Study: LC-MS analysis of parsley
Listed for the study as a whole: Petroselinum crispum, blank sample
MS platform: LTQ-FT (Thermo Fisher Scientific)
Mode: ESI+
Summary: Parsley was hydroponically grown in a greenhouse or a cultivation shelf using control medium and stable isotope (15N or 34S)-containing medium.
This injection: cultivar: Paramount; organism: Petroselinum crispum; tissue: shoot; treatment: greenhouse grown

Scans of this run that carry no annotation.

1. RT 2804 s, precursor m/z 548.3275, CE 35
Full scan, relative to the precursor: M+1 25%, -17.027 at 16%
peak 531.156 I=100 | peak 532.165 I=27 | peak 234.924 I=12 | peak 323.007 I=12 | peak 485.065 I=12 | peak 279.069 I=11 | peak 367.080 I=9 | peak 190.876 I=8 | peak 410.956 I=5 | peak 429.287 I=4

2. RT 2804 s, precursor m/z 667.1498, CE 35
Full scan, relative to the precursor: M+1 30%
peak 287.124 I=100 | peak 535.060 I=54 | peak 536.104 I=46 | peak 288.070 I=38

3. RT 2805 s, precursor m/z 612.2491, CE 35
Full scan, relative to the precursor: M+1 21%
peak 531.142 I=100 | peak 594.215 I=99 | peak 434.442 I=65 | peak 512.145 I=50 | peak 553.392 I=48 | peak 595.623 I=45 | peak 568.566 I=39 | peak 576.644 I=37 | peak 542.733 I=33 | peak 581.930 I=32

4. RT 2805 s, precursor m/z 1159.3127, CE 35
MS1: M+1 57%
peak 999.042 I=100 | peak 483.471 I=95 | peak 1129.628 I=86 | peak 845.319 I=57 | peak 891.859 I=52 | peak 745.756 I=43 | peak 1143.327 I=40 | peak 1117.310 I=34 | peak 1019.281 I=27 | peak 716.459 I=26

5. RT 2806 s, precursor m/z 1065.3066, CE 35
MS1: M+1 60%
peak 1047.584 I=100 | peak 844.602 I=78 | peak 884.558 I=68 | peak 933.205 I=61 | peak 415.123 I=58 | peak 799.175 I=50 | peak 721.755 I=49 | peak 854.696 I=48 | peak 745.046 I=47 | peak 845.666 I=43

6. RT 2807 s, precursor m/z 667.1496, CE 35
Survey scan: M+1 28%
peak 287.125 I=100 | peak 535.106 I=57 | peak 536.074 I=47 | peak 288.078 I=34

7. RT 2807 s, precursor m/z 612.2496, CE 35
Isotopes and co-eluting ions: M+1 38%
peak 594.186 I=100 | peak 314.116 I=46 | peak 597.290 I=43 | peak 450.235 I=33 | peak 375.279 I=23 | peak 586.867 I=22 | peak 578.218 I=20 | peak 581.155 I=19 | peak 317.211 I=17 | peak 496.307 I=14

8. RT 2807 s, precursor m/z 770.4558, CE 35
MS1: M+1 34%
peak 717.096 I=100 | peak 367.035 I=14 | peak 278.945 I=12 | peak 675.150 I=11 | peak 322.911 I=10 | peak 235.030 I=10 | peak 410.981 I=9 | peak 454.966 I=5 | peak 498.919 I=4 | peak 542.952 I=3

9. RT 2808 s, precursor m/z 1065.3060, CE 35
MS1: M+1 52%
peak 1047.339 I=100 | peak 779.608 I=58 | peak 912.069 I=52 | peak 989.543 I=35 | peak 870.057 I=33 | peak 366.998 I=33 | peak 1032.861 I=33 | peak 720.783 I=30 | peak 1016.479 I=29 | peak 925.862 I=25

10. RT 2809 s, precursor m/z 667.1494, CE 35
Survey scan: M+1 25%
peak 537.177 I=100 | peak 287.057 I=76 | peak 288.050 I=56 | peak 289.060 I=51 | peak 536.049 I=22 | peak 535.093 I=14

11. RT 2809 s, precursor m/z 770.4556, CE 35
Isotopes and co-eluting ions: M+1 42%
peak 717.211 I=100 | peak 716.573 I=17 | peak 674.917 I=17 | peak 323.004 I=13 | peak 367.049 I=13 | peak 234.952 I=11 | peak 411.048 I=9 | peak 454.946 I=7 | peak 279.103 I=6 | peak 752.343 I=2

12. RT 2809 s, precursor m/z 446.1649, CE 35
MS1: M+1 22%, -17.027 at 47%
peak 429.152 I=100 | peak 181.045 I=61 | peak 428.193 I=24 | peak 410.870 I=23 | peak 392.979 I=22 | peak 205.001 I=21 | peak 437.274 I=17 | peak 247.049 I=10 | peak 289.139 I=9 | peak 223.015 I=6

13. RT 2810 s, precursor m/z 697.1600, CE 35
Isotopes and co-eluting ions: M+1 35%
peak 317.135 I=100 | peak 565.099 I=36 | peak 611.224 I=7 | peak 302.173 I=5 | peak 479.056 I=5 | peak 521.141 I=4 | peak 653.003 I=2 | peak 679.097 I=2 | peak 642.998 I=2

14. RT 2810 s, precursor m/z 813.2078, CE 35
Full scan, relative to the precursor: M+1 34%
peak 519.123 I=100 | peak 271.093 I=40 | peak 651.123 I=32 | peak 681.246 I=27 | peak 795.082 I=12 | peak 549.047 I=11 | peak 433.155 I=7 | peak 621.250 I=6 | peak 301.174 I=5 | peak 637.321 I=4

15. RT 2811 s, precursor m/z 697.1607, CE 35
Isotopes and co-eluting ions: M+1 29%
peak 317.084 I=100 | peak 565.086 I=36 | peak 611.187 I=9 | peak 302.068 I=6 | peak 479.102 I=4 | peak 521.073 I=4 | peak 653.133 I=2

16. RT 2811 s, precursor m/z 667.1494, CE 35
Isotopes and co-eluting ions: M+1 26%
peak 537.173 I=100 | peak 287.034 I=80 | peak 289.097 I=63 | peak 288.054 I=61 | peak 536.064 I=25 | peak 535.002 I=14

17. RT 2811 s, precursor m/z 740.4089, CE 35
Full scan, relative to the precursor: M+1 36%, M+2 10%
peak 687.056 I=100 | peak 686.428 I=26 | peak 722.266 I=16 | peak 235.055 I=15 | peak 278.891 I=13 | peak 322.989 I=11 | peak 248.983 I=8 | peak 293.027 I=8 | peak 367.008 I=8 | peak 381.053 I=8

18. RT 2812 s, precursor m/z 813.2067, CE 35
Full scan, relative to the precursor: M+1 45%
peak 519.133 I=100 | peak 650.994 I=41 | peak 271.134 I=41 | peak 681.150 I=32 | peak 549.126 I=22 | peak 795.196 I=16 | peak 433.215 I=10 | peak 637.402 I=9 | peak 403.130 I=8 | peak 621.137 I=7

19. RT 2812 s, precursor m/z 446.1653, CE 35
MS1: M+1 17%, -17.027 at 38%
peak 429.167 I=100 | peak 428.205 I=36 | peak 181.072 I=30 | peak 393.019 I=22 | peak 205.009 I=17 | peak 437.074 I=13 | peak 223.082 I=10 | peak 411.075 I=10 | peak 402.352 I=7 | peak 368.170 I=6

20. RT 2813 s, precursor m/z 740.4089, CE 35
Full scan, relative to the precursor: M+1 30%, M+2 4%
peak 687.006 I=100 | peak 235.069 I=13 | peak 686.274 I=10 | peak 722.424 I=9 | peak 278.960 I=9 | peak 322.935 I=8 | peak 367.081 I=7 | peak 293.068 I=7 | peak 335.087 I=6 | peak 380.980 I=6

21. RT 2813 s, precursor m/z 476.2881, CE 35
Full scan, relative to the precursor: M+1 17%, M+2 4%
peak 440.998 I=100 | peak 235.039 I=7 | peak 322.991 I=4 | peak 190.955 I=4 | peak 279.022 I=4 | peak 399.021 I=3 | peak 146.992 I=3 | peak 222.941 I=2

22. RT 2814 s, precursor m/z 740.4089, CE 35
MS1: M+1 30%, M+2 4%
peak 688.047 I=100 | peak 687.034 I=71 | peak 723.241 I=11 | peak 235.047 I=11 | peak 279.052 I=8 | peak 249.006 I=8 | peak 322.889 I=8 | peak 292.821 I=8 | peak 381.128 I=7 | peak 722.433 I=6

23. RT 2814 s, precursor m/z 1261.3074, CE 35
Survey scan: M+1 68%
peak 1068.759 I=100 | peak 628.111 I=78 | peak 1242.693 I=65 | peak 1098.598 I=39

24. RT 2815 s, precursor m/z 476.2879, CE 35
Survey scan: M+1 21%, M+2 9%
peak 440.997 I=100 | peak 235.035 I=6 | peak 322.927 I=4 | peak 279.077 I=4 | peak 191.036 I=4 | peak 147.082 I=3 | peak 223.104 I=2 | peak 399.048 I=2

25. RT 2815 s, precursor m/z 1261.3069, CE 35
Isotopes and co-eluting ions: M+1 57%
peak 1029.437 I=100

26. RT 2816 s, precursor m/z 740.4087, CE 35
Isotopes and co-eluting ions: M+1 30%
peak 688.044 I=100 | peak 687.176 I=32 | peak 723.388 I=14 | peak 235.000 I=11 | peak 278.861 I=9 | peak 279.874 I=7 | peak 248.948 I=6 | peak 323.051 I=6 | peak 367.347 I=5 | peak 337.065 I=5

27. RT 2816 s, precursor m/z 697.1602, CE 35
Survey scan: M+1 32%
peak 317.133 I=100 | peak 565.091 I=33 | peak 318.150 I=15 | peak 611.059 I=10 | peak 566.052 I=8 | peak 302.039 I=6 | peak 521.095 I=4 | peak 479.078 I=4 | peak 612.133 I=2 | peak 679.028 I=2

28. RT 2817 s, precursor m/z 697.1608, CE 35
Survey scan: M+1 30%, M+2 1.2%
peak 317.122 I=100 | peak 565.088 I=35 | peak 318.097 I=23 | peak 566.177 I=12 | peak 611.059 I=10 | peak 302.130 I=6 | peak 521.114 I=4 | peak 479.110 I=4 | peak 612.095 I=4 | peak 653.059 I=2

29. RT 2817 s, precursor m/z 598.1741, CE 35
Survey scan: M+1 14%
peak 302.156 I=100 | peak 303.106 I=67 | peak 466.166 I=64 | peak 304.072 I=62 | peak 301.180 I=56 | peak 465.210 I=28 | peak 464.075 I=18 | peak 463.415 I=5 | peak 436.064 I=4 | peak 434.283 I=3

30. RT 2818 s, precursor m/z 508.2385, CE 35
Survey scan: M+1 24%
peak 345.189 I=100 | peak 490.332 I=94 | peak 479.405 I=65 | peak 451.316 I=57 | peak 464.501 I=54 | peak 420.215 I=51 | peak 371.224 I=43 | peak 234.237 I=41 | peak 346.330 I=33 | peak 424.232 I=31

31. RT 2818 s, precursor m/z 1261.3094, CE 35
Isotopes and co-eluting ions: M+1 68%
peak 779.618 I=100 | peak 1218.464 I=51 | peak 1243.499 I=39

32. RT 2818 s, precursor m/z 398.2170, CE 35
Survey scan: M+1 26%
peak 380.318 I=100 | peak 266.226 I=47 | peak 236.177 I=43 | peak 383.087 I=25 | peak 352.048 I=21 | peak 354.310 I=13 | peak 314.391 I=12 | peak 384.043 I=11 | peak 226.037 I=10 | peak 362.185 I=10

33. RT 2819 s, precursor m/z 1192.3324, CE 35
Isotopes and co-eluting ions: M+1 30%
peak 1034.489 I=100 | peak 811.466 I=93 | peak 968.015 I=89 | peak 760.299 I=43 | peak 1063.141 I=35

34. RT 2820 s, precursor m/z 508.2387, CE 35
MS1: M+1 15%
peak 451.496 I=100 | peak 480.267 I=80 | peak 398.267 I=67 | peak 479.246 I=64 | peak 374.459 I=53 | peak 490.281 I=47 | peak 448.724 I=40 | peak 462.305 I=32 | peak 494.207 I=31 | peak 464.237 I=30

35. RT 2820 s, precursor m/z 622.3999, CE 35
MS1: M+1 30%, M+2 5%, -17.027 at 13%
peak 605.341 I=100 | peak 604.663 I=13 | peak 265.140 I=4 | peak 561.211 I=4 | peak 309.132 I=4 | peak 397.026 I=3 | peak 441.205 I=3 | peak 353.151 I=2

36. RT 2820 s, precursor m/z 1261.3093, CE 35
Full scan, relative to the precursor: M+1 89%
peak 1159.262 I=100 | peak 1200.534 I=97 | peak 768.492 I=35 | peak 1218.358 I=28

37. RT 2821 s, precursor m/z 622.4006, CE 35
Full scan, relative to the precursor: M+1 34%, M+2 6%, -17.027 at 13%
peak 605.205 I=100 | peak 309.166 I=4 | peak 517.249 I=4 | peak 353.062 I=3 | peak 265.063 I=3 | peak 561.261 I=2 | peak 397.125 I=2 | peak 278.828 I=2

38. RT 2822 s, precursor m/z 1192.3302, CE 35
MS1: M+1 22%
peak 1030.540 I=100 | peak 1029.001 I=94 | peak 817.361 I=87 | peak 751.636 I=78 | peak 813.447 I=77

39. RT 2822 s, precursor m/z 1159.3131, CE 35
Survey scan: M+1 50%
peak 1097.394 I=100 | peak 1081.474 I=75 | peak 965.147 I=49 | peak 980.494 I=45 | peak 1115.327 I=43 | peak 1023.609 I=33 | peak 629.412 I=32 | peak 607.542 I=26 | peak 997.149 I=25 | peak 891.610 I=12

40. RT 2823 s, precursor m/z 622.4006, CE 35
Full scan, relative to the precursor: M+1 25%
peak 606.118 I=100 | peak 562.233 I=4 | peak 265.135 I=3 | peak 354.067 I=2 | peak 398.208 I=2 | peak 309.131 I=2 | peak 518.339 I=2 | peak 442.196 I=2

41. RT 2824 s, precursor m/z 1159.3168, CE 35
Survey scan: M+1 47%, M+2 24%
peak 612.344 I=100 | peak 1097.112 I=91 | peak 1141.376 I=68 | peak 997.033 I=38 | peak 1115.696 I=22

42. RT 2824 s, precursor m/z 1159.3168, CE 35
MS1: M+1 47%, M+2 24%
peak 1028.205 I=100 | peak 671.047 I=91 | peak 834.453 I=84 | peak 498.086 I=78 | peak 984.190 I=74 | peak 1102.335 I=69 | peak 967.728 I=63 | peak 734.353 I=54 | peak 748.140 I=46 | peak 1056.524 I=43

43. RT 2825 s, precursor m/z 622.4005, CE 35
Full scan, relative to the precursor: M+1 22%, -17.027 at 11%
peak 606.242 I=100 | peak 605.517 I=19 | peak 398.092 I=3 | peak 518.226 I=3 | peak 309.053 I=3 | peak 562.236 I=3 | peak 310.158 I=2 | peak 354.247 I=2 | peak 264.990 I=2 | peak 353.186 I=2

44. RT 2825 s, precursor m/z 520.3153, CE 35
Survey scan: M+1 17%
peak 485.027 I=100 | peak 235.044 I=14 | peak 278.966 I=8 | peak 191.079 I=7 | peak 366.986 I=6 | peak 322.925 I=4 | peak 443.073 I=3 | peak 410.908 I=3

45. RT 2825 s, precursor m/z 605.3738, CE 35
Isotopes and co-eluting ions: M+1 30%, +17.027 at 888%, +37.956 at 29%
peak 546.585 I=100 | peak 588.407 I=95 | peak 587.321 I=75 | peak 577.003 I=69 | peak 561.237 I=57 | peak 573.280 I=47 | peak 242.254 I=46 | peak 438.945 I=43 | peak 279.216 I=40 | peak 533.663 I=38

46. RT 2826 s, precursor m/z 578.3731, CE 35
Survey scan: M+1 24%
peak 561.258 I=100 | peak 367.043 I=98 | peak 327.243 I=86 | peak 283.159 I=78 | peak 411.049 I=77 | peak 323.099 I=60 | peak 265.098 I=19 | peak 309.195 I=18 | peak 177.100 I=15 | peak 353.258 I=15

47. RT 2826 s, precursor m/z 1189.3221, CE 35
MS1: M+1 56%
peak 1083.254 I=100 | peak 1145.921 I=79 | peak 1145.317 I=54

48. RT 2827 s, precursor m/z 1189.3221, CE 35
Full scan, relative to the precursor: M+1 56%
peak 1028.156 I=100 | peak 625.294 I=54 | peak 695.839 I=43 | peak 363.085 I=34 | peak 1146.226 I=31 | peak 864.009 I=31 | peak 1060.276 I=31 | peak 859.617 I=30 | peak 1153.444 I=28 | peak 1057.724 I=27

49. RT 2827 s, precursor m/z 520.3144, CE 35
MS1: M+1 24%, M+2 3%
peak 485.041 I=100 | peak 235.067 I=10 | peak 191.016 I=9 | peak 279.039 I=8 | peak 367.049 I=6 | peak 323.072 I=5 | peak 442.956 I=2

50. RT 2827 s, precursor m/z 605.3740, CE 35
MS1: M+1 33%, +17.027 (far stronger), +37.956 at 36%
peak 573.302 I=100 | peak 587.408 I=86 | peak 265.016 I=67 | peak 545.390 I=58 | peak 525.247 I=57 | peak 561.335 I=43 | peak 297.281 I=36 | peak 588.111 I=35 | peak 516.934 I=33 | peak 449.337 I=31

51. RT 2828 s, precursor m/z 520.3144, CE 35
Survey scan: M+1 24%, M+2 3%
peak 486.129 I=100 | peak 485.397 I=22 | peak 235.037 I=6 | peak 367.956 I=6 | peak 236.026 I=6 | peak 191.015 I=6 | peak 192.011 I=5 | peak 280.035 I=5 | peak 278.974 I=4 | peak 324.046 I=4

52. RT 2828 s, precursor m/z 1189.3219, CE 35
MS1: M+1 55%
peak 1145.444 I=100

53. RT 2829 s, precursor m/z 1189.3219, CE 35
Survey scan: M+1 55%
peak 962.800 I=100 | peak 1171.984 I=97 | peak 1013.052 I=87 | peak 1123.270 I=60 | peak 669.155 I=52 | peak 1016.424 I=46 | peak 1166.618 I=40 | peak 624.196 I=34 | peak 865.041 I=28 | peak 982.893 I=25

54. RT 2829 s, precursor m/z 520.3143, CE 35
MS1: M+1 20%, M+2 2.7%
peak 486.063 I=100 | peak 485.421 I=21 | peak 236.117 I=7 | peak 190.910 I=7 | peak 235.085 I=6 | peak 368.077 I=5 | peak 192.051 I=5 | peak 279.995 I=4 | peak 367.322 I=4 | peak 444.015 I=3

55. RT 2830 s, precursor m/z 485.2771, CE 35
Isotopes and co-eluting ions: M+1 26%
peak 191.107 I=100 | peak 146.966 I=70 | peak 467.431 I=47 | peak 235.049 I=43 | peak 278.811 I=32 | peak 411.419 I=20 | peak 305.237 I=17 | peak 365.004 I=16 | peak 189.065 I=14 | peak 322.742 I=13

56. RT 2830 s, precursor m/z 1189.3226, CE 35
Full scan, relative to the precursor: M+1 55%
peak 1147.106 I=100 | peak 1173.462 I=74 | peak 1059.416 I=74 | peak 1172.215 I=56 | peak 1154.727 I=39 | peak 1101.269 I=30 | peak 872.586 I=29 | peak 590.562 I=24 | peak 711.620 I=23

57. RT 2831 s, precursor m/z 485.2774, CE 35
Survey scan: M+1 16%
peak 191.005 I=100 | peak 146.995 I=66 | peak 234.938 I=61 | peak 467.250 I=51 | peak 279.030 I=39 | peak 457.475 I=34 | peak 322.970 I=26 | peak 408.300 I=16 | peak 387.258 I=16 | peak 443.071 I=15

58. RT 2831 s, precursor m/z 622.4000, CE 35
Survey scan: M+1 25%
peak 607.297 I=100 | peak 610.159 I=39 | peak 462.345 I=26 | peak 606.499 I=17 | peak 589.132 I=7 | peak 588.178 I=6 | peak 486.364 I=4 | peak 609.116 I=4 | peak 581.147 I=4 | peak 240.997 I=3

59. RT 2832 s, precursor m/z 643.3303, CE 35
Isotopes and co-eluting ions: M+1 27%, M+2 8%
peak 481.279 I=100 | peak 285.076 I=43 | peak 607.266 I=36 | peak 625.618 I=30 | peak 514.390 I=27 | peak 520.497 I=26 | peak 611.107 I=25 | peak 585.407 I=24 | peak 628.264 I=20 | peak 427.425 I=14

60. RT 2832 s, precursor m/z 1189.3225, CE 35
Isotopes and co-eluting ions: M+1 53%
peak 1059.754 I=100 | peak 1076.536 I=67 | peak 683.315 I=64 | peak 697.433 I=37 | peak 919.910 I=30 | peak 811.210 I=21

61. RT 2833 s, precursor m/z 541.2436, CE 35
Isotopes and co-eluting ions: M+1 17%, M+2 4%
peak 405.220 I=100 | peak 523.381 I=29 | peak 496.851 I=6 | peak 305.204 I=3 | peak 497.562 I=3 | peak 334.924 I=2 | peak 406.216 I=2

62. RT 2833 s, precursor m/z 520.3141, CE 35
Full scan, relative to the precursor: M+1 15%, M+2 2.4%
peak 487.126 I=100 | peak 486.183 I=17 | peak 237.056 I=9 | peak 193.082 I=5 | peak 325.025 I=4 | peak 369.014 I=4 | peak 485.227 I=4 | peak 281.068 I=4 | peak 190.899 I=4 | peak 235.104 I=4

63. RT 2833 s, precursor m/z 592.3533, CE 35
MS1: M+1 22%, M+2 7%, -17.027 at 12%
peak 575.143 I=100 | peak 366.975 I=15 | peak 279.028 I=15 | peak 234.972 I=15 | peak 529.122 I=14 | peak 323.044 I=9 | peak 473.205 I=6 | peak 190.922 I=6 | peak 411.064 I=6 | peak 455.103 I=4

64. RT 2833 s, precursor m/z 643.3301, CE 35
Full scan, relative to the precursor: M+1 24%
peak 625.465 I=100 | peak 481.316 I=69 | peak 624.473 I=30 | peak 552.985 I=29 | peak 599.359 I=24 | peak 436.365 I=20 | peak 451.304 I=15 | peak 329.012 I=13 | peak 570.059 I=12 | peak 589.586 I=11

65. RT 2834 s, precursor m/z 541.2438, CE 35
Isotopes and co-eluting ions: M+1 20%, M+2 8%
peak 405.271 I=100 | peak 523.245 I=21 | peak 505.203 I=3 | peak 437.000 I=3 | peak 459.917 I=3 | peak 511.205 I=2 | peak 487.117 I=2 | peak 288.712 I=2 | peak 304.796 I=2 | peak 274.771 I=2

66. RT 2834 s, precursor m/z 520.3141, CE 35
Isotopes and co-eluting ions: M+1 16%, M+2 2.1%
peak 487.122 I=100 | peak 486.515 I=25 | peak 237.065 I=7 | peak 281.084 I=6 | peak 369.007 I=5 | peak 193.096 I=5 | peak 366.995 I=4 | peak 190.975 I=4 | peak 325.009 I=4 | peak 235.082 I=4

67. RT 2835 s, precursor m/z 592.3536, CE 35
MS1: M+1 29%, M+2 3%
peak 575.109 I=100 | peak 235.017 I=20 | peak 322.932 I=14 | peak 529.055 I=14 | peak 278.957 I=12 | peak 190.933 I=10 | peak 411.131 I=8 | peak 366.978 I=8 | peak 473.213 I=7 | peak 455.054 I=5

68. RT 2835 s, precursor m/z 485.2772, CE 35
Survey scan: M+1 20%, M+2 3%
peak 191.014 I=100 | peak 146.934 I=77 | peak 468.351 I=55 | peak 235.096 I=50 | peak 192.111 I=48 | peak 147.886 I=48 | peak 236.010 I=38 | peak 279.983 I=30 | peak 189.125 I=27 | peak 267.871 I=17

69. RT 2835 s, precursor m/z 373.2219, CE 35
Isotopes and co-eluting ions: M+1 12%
peak 355.023 I=100 | peak 210.991 I=45 | peak 313.208 I=26 | peak 345.108 I=18 | peak 341.144 I=14 | peak 298.993 I=12 | peak 314.163 I=11 | peak 135.064 I=8 | peak 346.215 I=8 | peak 318.291 I=6

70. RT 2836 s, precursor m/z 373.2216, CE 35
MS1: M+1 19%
peak 355.160 I=100 | peak 211.205 I=59 | peak 313.231 I=48 | peak 317.240 I=47 | peak 367.883 I=35 | peak 331.099 I=25 | peak 313.998 I=17 | peak 328.832 I=14 | peak 193.242 I=9 | peak 346.242 I=9

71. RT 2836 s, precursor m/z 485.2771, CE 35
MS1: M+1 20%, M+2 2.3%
peak 235.918 I=100 | peak 146.994 I=67 | peak 467.971 I=54 | peak 191.180 I=47 | peak 147.937 I=37 | peak 192.030 I=36 | peak 357.215 I=28 | peak 146.120 I=27 | peak 279.305 I=27 | peak 469.214 I=27

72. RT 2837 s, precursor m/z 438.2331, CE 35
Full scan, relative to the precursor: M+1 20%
peak 295.001 I=100 | peak 420.334 I=99 | peak 395.336 I=62 | peak 423.123 I=57 | peak 258.134 I=30 | peak 258.748 I=28 | peak 205.204 I=22 | peak 421.166 I=22 | peak 353.301 I=17 | peak 377.343 I=16

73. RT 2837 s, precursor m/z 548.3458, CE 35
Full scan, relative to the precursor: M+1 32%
peak 485.067 I=100 | peak 190.937 I=31 | peak 367.339 I=23 | peak 297.274 I=22 | peak 223.075 I=21 | peak 393.108 I=18 | peak 310.852 I=13 | peak 492.058 I=13 | peak 512.004 I=13 | peak 488.062 I=11

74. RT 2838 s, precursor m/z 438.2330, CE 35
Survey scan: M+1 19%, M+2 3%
peak 241.062 I=100 | peak 258.728 I=53 | peak 420.092 I=51 | peak 295.147 I=41 | peak 420.885 I=32 | peak 395.193 I=27 | peak 136.974 I=17 | peak 379.026 I=16 | peak 411.406 I=16 | peak 329.131 I=15

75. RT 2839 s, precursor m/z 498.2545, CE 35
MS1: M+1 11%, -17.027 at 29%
peak 480.439 I=100 | peak 454.412 I=81 | peak 481.467 I=38 | peak 354.194 I=34 | peak 361.036 I=33 | peak 303.704 I=30 | peak 470.409 I=28 | peak 409.062 I=26 | peak 484.271 I=26 | peak 397.290 I=25

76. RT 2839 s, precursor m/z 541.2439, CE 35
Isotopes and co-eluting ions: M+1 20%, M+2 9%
peak 405.210 I=100 | peak 523.331 I=23 | peak 406.404 I=22 | peak 524.303 I=11 | peak 361.411 I=4 | peak 497.393 I=3 | peak 505.764 I=2

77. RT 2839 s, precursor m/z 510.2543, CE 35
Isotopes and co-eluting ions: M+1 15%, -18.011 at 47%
peak 262.288 I=100 | peak 493.412 I=93 | peak 492.262 I=93 | peak 475.185 I=68 | peak 479.161 I=68 | peak 464.175 I=68 | peak 482.158 I=55 | peak 321.977 I=50 | peak 410.133 I=48 | peak 412.279 I=47

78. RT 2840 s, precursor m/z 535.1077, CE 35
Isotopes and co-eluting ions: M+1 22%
peak 287.076 I=100 | peak 449.101 I=20 | peak 517.099 I=4 | peak 491.023 I=3

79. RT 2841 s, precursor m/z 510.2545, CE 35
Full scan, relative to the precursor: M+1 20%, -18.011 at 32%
peak 492.312 I=100 | peak 482.253 I=57 | peak 467.298 I=54 | peak 466.320 I=53 | peak 419.371 I=49 | peak 374.380 I=42 | peak 256.096 I=38 | peak 401.678 I=37 | peak 480.971 I=29 | peak 304.102 I=28

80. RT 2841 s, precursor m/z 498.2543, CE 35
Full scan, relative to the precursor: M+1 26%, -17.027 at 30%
peak 481.268 I=100 | peak 480.320 I=81 | peak 454.371 I=68 | peak 336.282 I=34 | peak 484.491 I=26 | peak 433.301 I=25 | peak 453.434 I=22 | peak 455.110 I=21 | peak 396.341 I=18 | peak 324.837 I=16

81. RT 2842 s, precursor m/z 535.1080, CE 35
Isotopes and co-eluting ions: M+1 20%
peak 287.090 I=100 | peak 449.083 I=21 | peak 491.221 I=4 | peak 517.132 I=3

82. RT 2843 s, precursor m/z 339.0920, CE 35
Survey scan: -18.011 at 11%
peak 307.187 I=100 | peak 320.191 I=60 | peak 324.147 I=48 | peak 321.266 I=46 | peak 279.128 I=42 | peak 311.074 I=34 | peak 295.058 I=34 | peak 251.011 I=23 | peak 258.207 I=14 | peak 233.257 I=12

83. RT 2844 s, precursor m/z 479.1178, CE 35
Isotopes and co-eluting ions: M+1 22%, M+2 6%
peak 317.144 I=100 | peak 461.076 I=9

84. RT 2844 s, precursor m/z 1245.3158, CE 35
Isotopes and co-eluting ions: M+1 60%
peak 1035.606 I=100 | peak 1208.369 I=100 | peak 843.384 I=63 | peak 939.635 I=51 | peak 519.260 I=50 | peak 1226.063 I=41 | peak 994.501 I=29 | peak 972.999 I=23

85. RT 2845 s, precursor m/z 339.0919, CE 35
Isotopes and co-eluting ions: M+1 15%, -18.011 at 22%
peak 307.272 I=100 | peak 321.132 I=45 | peak 320.215 I=28 | peak 311.371 I=27 | peak 318.360 I=18 | peak 261.221 I=17 | peak 279.029 I=16 | peak 282.839 I=14 | peak 308.253 I=11 | peak 324.091 I=11

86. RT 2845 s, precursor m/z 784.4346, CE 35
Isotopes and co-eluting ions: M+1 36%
peak 731.071 I=100 | peak 520.136 I=37 | peak 652.088 I=29 | peak 271.050 I=17 | peak 234.965 I=15 | peak 730.174 I=13 | peak 766.196 I=13 | peak 519.123 I=13 | peak 278.996 I=12 | peak 322.991 I=11

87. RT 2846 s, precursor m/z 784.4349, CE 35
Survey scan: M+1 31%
peak 731.156 I=100 | peak 730.446 I=28 | peak 520.180 I=26 | peak 235.043 I=17 | peak 652.106 I=15 | peak 766.435 I=14 | peak 519.047 I=14 | peak 278.923 I=11 | peak 271.080 I=11 | peak 293.080 I=11

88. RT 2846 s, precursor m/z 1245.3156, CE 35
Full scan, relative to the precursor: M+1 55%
peak 1209.104 I=100 | peak 715.374 I=95 | peak 460.194 I=66 | peak 1226.342 I=59 | peak 839.462 I=51 | peak 950.932 I=46 | peak 775.701 I=39 | peak 1227.427 I=36

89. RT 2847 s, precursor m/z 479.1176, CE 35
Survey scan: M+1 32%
peak 317.098 I=100 | peak 461.254 I=6

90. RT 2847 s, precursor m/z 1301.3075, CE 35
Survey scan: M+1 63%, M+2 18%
peak 800.189 I=100 | peak 1138.261 I=73 | peak 1284.137 I=57 | peak 1264.010 I=55 | peak 493.105 I=36 | peak 1069.266 I=35 | peak 788.612 I=32 | peak 750.855 I=19

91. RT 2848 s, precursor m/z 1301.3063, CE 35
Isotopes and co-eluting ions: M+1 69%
peak 1093.027 I=100 | peak 497.128 I=80 | peak 1029.200 I=77 | peak 795.486 I=73 | peak 437.323 I=55 | peak 1168.275 I=52 | peak 705.055 I=39

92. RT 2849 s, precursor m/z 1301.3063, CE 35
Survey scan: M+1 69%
peak 1284.536 I=100 | peak 1215.391 I=88 | peak 1269.966 I=80 | peak 857.296 I=48 | peak 1081.496 I=46 | peak 747.258 I=44 | peak 1121.235 I=35 | peak 1032.309 I=35 | peak 1126.339 I=31 | peak 735.474 I=30

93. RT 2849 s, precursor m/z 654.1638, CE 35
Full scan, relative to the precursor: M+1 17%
peak 272.064 I=100 | peak 271.064 I=74 | peak 273.094 I=62 | peak 274.020 I=36 | peak 436.158 I=31 | peak 435.055 I=20 | peak 434.067 I=19 | peak 492.179 I=9 | peak 433.078 I=8 | peak 491.150 I=4

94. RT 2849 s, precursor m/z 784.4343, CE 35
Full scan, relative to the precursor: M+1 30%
peak 732.054 I=100 | peak 767.409 I=16 | peak 731.034 I=10 | peak 323.137 I=9 | peak 279.172 I=7 | peak 521.153 I=7 | peak 690.036 I=7 | peak 235.007 I=6 | peak 368.037 I=6 | peak 249.070 I=5

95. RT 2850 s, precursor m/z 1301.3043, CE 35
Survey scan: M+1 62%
peak 1283.871 I=100 | peak 1239.392 I=95 | peak 1269.313 I=44 | peak 1139.413 I=26 | peak 706.742 I=24 | peak 615.408 I=21 | peak 903.544 I=15 | peak 1108.223 I=14 | peak 869.831 I=14 | peak 1126.491 I=14

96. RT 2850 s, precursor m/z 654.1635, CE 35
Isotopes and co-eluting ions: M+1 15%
peak 272.011 I=100 | peak 271.075 I=70 | peak 273.023 I=64 | peak 274.175 I=42 | peak 436.007 I=35 | peak 434.062 I=24 | peak 435.133 I=20 | peak 492.235 I=9 | peak 433.034 I=8 | peak 491.311 I=5

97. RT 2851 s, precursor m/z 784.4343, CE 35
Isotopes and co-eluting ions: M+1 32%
peak 731.980 I=100 | peak 767.289 I=21 | peak 279.026 I=9 | peak 367.119 I=8 | peak 731.030 I=8 | peak 704.106 I=7 | peak 235.064 I=7 | peak 689.917 I=6 | peak 521.217 I=5 | peak 381.194 I=5

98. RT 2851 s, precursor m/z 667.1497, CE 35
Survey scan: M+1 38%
peak 649.099 I=100 | peak 287.122 I=91 | peak 535.027 I=87 | peak 271.103 I=57 | peak 519.076 I=29 | peak 517.163 I=7 | peak 491.222 I=4 | peak 321.333 I=4 | peak 448.401 I=4 | peak 615.787 I=4

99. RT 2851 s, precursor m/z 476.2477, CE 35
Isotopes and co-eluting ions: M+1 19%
peak 440.958 I=100 | peak 175.136 I=30 | peak 192.988 I=24 | peak 459.330 I=12 | peak 458.197 I=9 | peak 228.210 I=5 | peak 235.022 I=5 | peak 279.011 I=5 | peak 322.845 I=5 | peak 398.974 I=4

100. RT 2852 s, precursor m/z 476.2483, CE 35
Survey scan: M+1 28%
peak 441.042 I=100 | peak 175.077 I=26 | peak 193.110 I=23 | peak 459.172 I=12 | peak 458.269 I=10 | peak 278.986 I=7 | peak 228.157 I=7 | peak 399.033 I=6 | peak 235.051 I=6 | peak 191.041 I=6

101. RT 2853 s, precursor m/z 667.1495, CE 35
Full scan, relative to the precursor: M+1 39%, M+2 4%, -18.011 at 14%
peak 649.106 I=100 | peak 535.076 I=75 | peak 287.052 I=67 | peak 271.104 I=46 | peak 519.171 I=19 | peak 517.062 I=9 | peak 580.980 I=9 | peak 449.188 I=5 | peak 353.126 I=4 | peak 433.074 I=4

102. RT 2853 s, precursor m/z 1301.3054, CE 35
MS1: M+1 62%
peak 871.408 I=100 | peak 622.808 I=90 | peak 805.224 I=79 | peak 978.398 I=50 | peak 635.327 I=42 | peak 653.351 I=25

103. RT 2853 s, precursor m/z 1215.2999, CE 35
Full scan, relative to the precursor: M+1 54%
peak 919.157 I=100 | peak 1170.616 I=93 | peak 1127.249 I=63 | peak 891.433 I=57 | peak 913.554 I=39 | peak 1124.277 I=36

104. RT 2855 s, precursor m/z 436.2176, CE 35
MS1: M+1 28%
peak 272.057 I=100 | peak 418.255 I=99 | peak 274.174 I=91 | peak 271.223 I=41 | peak 273.258 I=24 | peak 370.913 I=19 | peak 308.287 I=16 | peak 391.274 I=16 | peak 379.160 I=15 | peak 383.318 I=15

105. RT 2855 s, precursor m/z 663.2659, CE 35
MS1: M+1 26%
peak 645.041 I=100 | peak 615.326 I=94 | peak 487.401 I=69 | peak 415.261 I=50 | peak 271.042 I=43 | peak 631.245 I=32 | peak 619.627 I=32 | peak 210.035 I=27 | peak 337.077 I=22 | peak 390.907 I=19

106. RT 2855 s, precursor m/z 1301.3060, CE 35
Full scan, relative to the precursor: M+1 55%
peak 750.113 I=100 | peak 1271.000 I=92 | peak 1085.217 I=67 | peak 1267.719 I=62 | peak 666.814 I=43

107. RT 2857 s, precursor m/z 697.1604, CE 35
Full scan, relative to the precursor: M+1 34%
peak 317.106 I=100 | peak 565.067 I=60 | peak 302.031 I=8

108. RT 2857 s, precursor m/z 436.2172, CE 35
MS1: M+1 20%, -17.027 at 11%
peak 272.302 I=100 | peak 274.144 I=71 | peak 418.431 I=61 | peak 417.653 I=44 | peak 271.159 I=39 | peak 288.234 I=33 | peak 307.116 I=33 | peak 394.290 I=23 | peak 239.220 I=23 | peak 375.417 I=22

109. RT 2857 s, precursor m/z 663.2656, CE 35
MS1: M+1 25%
peak 645.230 I=100 | peak 487.119 I=63 | peak 615.145 I=59 | peak 631.352 I=35 | peak 619.398 I=22 | peak 314.970 I=18 | peak 501.475 I=18 | peak 577.289 I=13 | peak 653.767 I=12 | peak 646.392 I=11

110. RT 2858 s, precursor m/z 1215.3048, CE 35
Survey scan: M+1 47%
peak 1171.356 I=100 | peak 1052.799 I=73 | peak 973.741 I=67 | peak 885.491 I=62 | peak 1039.416 I=42 | peak 419.097 I=33

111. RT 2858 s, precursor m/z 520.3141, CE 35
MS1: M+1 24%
peak 485.161 I=100 | peak 484.550 I=35 | peak 234.993 I=15 | peak 191.042 I=11 | peak 278.902 I=10 | peak 366.903 I=10 | peak 272.087 I=8 | peak 323.049 I=6 | peak 271.039 I=3 | peak 321.112 I=3

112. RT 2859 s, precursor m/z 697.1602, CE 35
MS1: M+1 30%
peak 317.091 I=100 | peak 565.038 I=63 | peak 302.066 I=8

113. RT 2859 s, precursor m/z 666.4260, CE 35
peak 649.176 I=100 | peak 353.100 I=4 | peak 561.292 I=3 | peak 309.130 I=3 | peak 397.054 I=3 | peak 265.014 I=2 | peak 605.213 I=2

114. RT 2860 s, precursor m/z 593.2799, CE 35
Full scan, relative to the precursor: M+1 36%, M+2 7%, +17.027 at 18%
peak 575.229 I=100 | peak 576.305 I=89 | peak 255.078 I=46 | peak 557.386 I=26 | peak 412.202 I=26 | peak 533.324 I=25 | peak 461.139 I=23 | peak 558.386 I=22 | peak 324.228 I=21 | peak 368.268 I=19

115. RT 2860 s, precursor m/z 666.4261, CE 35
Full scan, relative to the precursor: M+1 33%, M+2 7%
peak 649.171 I=100 | peak 648.419 I=7 | peak 605.180 I=4 | peak 264.950 I=4 | peak 220.937 I=4 | peak 353.242 I=4 | peak 309.133 I=3 | peak 561.205 I=3 | peak 397.226 I=3

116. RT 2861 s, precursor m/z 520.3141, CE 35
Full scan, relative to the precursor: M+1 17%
peak 484.968 I=100 | peak 235.098 I=14 | peak 190.963 I=11 | peak 278.879 I=10 | peak 272.073 I=5 | peak 367.075 I=4 | peak 322.979 I=4 | peak 271.133 I=3 | peak 502.133 I=3 | peak 442.927 I=3

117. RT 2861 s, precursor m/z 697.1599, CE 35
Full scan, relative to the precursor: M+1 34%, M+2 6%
peak 317.069 I=100 | peak 565.071 I=52 | peak 318.160 I=35 | peak 566.105 I=34 | peak 302.033 I=7 | peak 303.091 I=2

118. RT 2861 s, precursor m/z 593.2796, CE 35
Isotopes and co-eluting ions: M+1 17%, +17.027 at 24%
peak 575.189 I=100 | peak 576.352 I=85 | peak 404.017 I=34 | peak 431.291 I=25 | peak 368.257 I=23 | peak 271.007 I=20 | peak 530.300 I=19 | peak 549.270 I=18 | peak 461.105 I=18 | peak 301.172 I=18
